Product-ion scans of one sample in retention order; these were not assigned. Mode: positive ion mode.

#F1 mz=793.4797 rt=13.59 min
- Top, >50%: 195.0006; 198.9714; 793.4802
- High, 15-50%: 603.5244; 604.5258
- Mid, 4-15%: 113.0949; 135.1198; 149.1356; 163.1576; 176.9975; 216.9739; 245.0708; 267.2460; 272.9990; 285.2222; 317.1690; 327.2074; 339.2843; 419.2048; 515.2720; 516.2768; 537.2636; 577.4963; 605.5138; 625.5038; 739.7314; 746.5806; 753.3587

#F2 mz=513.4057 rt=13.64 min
- Top, >50%: 513.4011
- Mid, 4-15%: 96.0353; 101.0668; 103.0488; 174.0089; 175.9441; 200.2374; 249.0765; 272.2673; 273.7814; 274.2816; 283.2609; 297.1751; 299.1797; 321.9236; 327.2260; 343.2118; 344.2713; 348.0732; 349.2274; 378.2764; 381.3056; 429.2932; 436.1653; 457.8065; 467.0434; 470.3570; 511.3705

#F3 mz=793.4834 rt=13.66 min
- Top, >50%: 195.0006
- High, 15-50%: 198.9722; 603.5222; 793.4803
- Mid, 4-15%: 81.0803; 137.1242; 165.1721; 176.9917; 189.8365; 199.9757; 205.0975; 216.9797; 265.2464; 291.2335; 301.2063; 327.2240; 339.2798; 345.1973; 387.1614; 437.2200; 441.2526; 473.0375; 546.1487; 589.3161; 603.6468; 604.5330; 626.3010; 626.5049

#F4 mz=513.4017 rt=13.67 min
- Top, >50%: 513.4021
- High, 15-50%: 257.2645; 283.2566; 343.2132
- Mid, 4-15%: 81.0731; 115.0843; 144.0068; 155.0844; 185.1335; 209.0746; 212.1352; 215.8571; 235.9007; 270.2112; 343.1728; 345.2121; 345.8846; 347.2167; 367.1896; 373.2245; 376.2509; 424.2584; 425.1350; 426.1233; 428.1198; 445.1400; 511.2262; 511.3431

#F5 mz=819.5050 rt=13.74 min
- Top, >50%: 198.9725; 819.4997
- High, 15-50%: 216.9807; 327.2225
- Mid, 4-15%: 108.9318; 176.9963; 283.0984; 321.2645; 339.2814; 351.7174; 371.2058; 377.2183; 401.2669; 402.2550; 409.2699; 409.7607; 431.1366; 435.1328; 437.1794; 463.2144; 467.2932; 467.8133; 515.3167; 516.2684; 537.2537; 600.3220; 603.5172; 774.3503

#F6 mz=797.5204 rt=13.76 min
- Top, >50%: 195.0003
- High, 15-50%: 797.5181
- Mid, 4-15%: 95.0833; 176.9931; 196.0032; 198.9708; 489.2561; 511.2353; 603.5197; 604.5340; 605.5313; 625.5137; 794.4887; 795.4841
- Low, <4%: 97.0687; 97.1020; 196.9983; 247.1918; 534.3195; 578.5197; 793.4659

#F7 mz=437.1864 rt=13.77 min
- Top, >50%: 437.1871
- Mid, 4-15%: 131.9823; 134.9977; 158.9890; 169.0576; 172.9924; 184.8932; 188.0199; 188.9888; 195.1233; 199.0074; 204.0726; 209.9928; 238.1719; 242.2848; 271.1488; 287.3584; 310.0941; 327.2191; 329.2008; 345.1832; 347.2248; 356.0886; 371.1660; 371.3039; 373.2215; 394.7830; 435.3044

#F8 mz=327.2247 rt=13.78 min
- Top, >50%: 327.2257
- High, 15-50%: 220.8648; 233.8998; 325.2083
- Mid, 4-15%: 74.9301; 95.0484; 117.9566; 118.9738; 130.9999; 174.8700; 192.8718; 194.8901; 203.0148; 203.8628; 207.0765; 210.8740; 215.8868; 217.8808; 230.9058; 234.8998; 235.8893; 237.1423; 238.8773; 240.8706; 242.8730; 243.8803; 244.8752; 252.9092

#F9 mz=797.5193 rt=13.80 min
- Top, >50%: 195.0001
- High, 15-50%: 797.5249
- Mid, 4-15%: 196.0021; 198.9747; 265.2520; 603.5260; 604.5289; 625.5074; 626.5096; 794.4894; 795.4958
- Low, <4%: 197.0039; 793.4884

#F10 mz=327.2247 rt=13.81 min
- Top, >50%: 327.2258
- High, 15-50%: 215.8865
- Mid, 4-15%: 91.0547; 107.0830; 115.9670; 116.9783; 127.0556; 139.0134; 158.9630; 163.0133; 175.1076; 192.8700; 210.8776; 215.9277; 216.8956; 228.9618; 230.8634; 230.8936; 232.8642; 233.8961; 237.1578; 243.8808; 253.8934; 256.8860; 261.8882; 264.8766; 281.1554; 325.2052

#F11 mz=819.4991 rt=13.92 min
- Top, >50%: 198.9725; 819.5008
- High, 15-50%: 327.2180; 537.2433; 538.2409
- Mid, 4-15%: 136.1227; 175.0283; 176.9823; 199.9788; 216.9744; 245.0842; 281.0092; 302.9468; 315.2580; 411.2152; 445.1418; 516.2787; 516.3239; 540.2626; 557.1172; 584.3058; 592.0963; 604.3184; 604.5361; 649.4459; 715.0266; 728.4944; 746.0079

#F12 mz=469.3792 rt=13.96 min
- Top, >50%: 469.3788
- Mid, 4-15%: 131.0003; 142.9409; 161.9799; 168.0388; 173.0748; 177.0090; 188.9948; 189.0358; 208.1684; 227.0624; 245.0844; 272.1241; 272.7310; 288.1820; 301.1404; 309.0878; 323.1564; 331.1667; 333.1411; 358.1858; 375.2428; 392.6898; 412.1876; 421.1301; 421.2687; 425.1740; 427.2463

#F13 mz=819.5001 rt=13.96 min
- Top, >50%: 198.9718; 819.5058
- High, 15-50%: 216.9794
- Mid, 4-15%: 95.0817; 163.1482; 176.9898; 184.8829; 199.9700; 212.9767; 275.0239; 284.0096; 327.2169; 328.2554; 343.2297; 345.1937; 430.2220; 452.0213; 465.3072; 489.1622; 496.8264; 517.2553; 518.1644; 537.2554; 538.2455; 548.1786; 555.3785; 603.5370; 621.3939

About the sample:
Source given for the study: environmental samples
Instrument: maXis
Preparation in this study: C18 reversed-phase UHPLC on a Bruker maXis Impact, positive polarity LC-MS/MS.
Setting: cave
Material: bacterial isolate
Dataset: Cave Bacteria Metabolic Profiling
Keywords: Cave Bacteria
MassIVE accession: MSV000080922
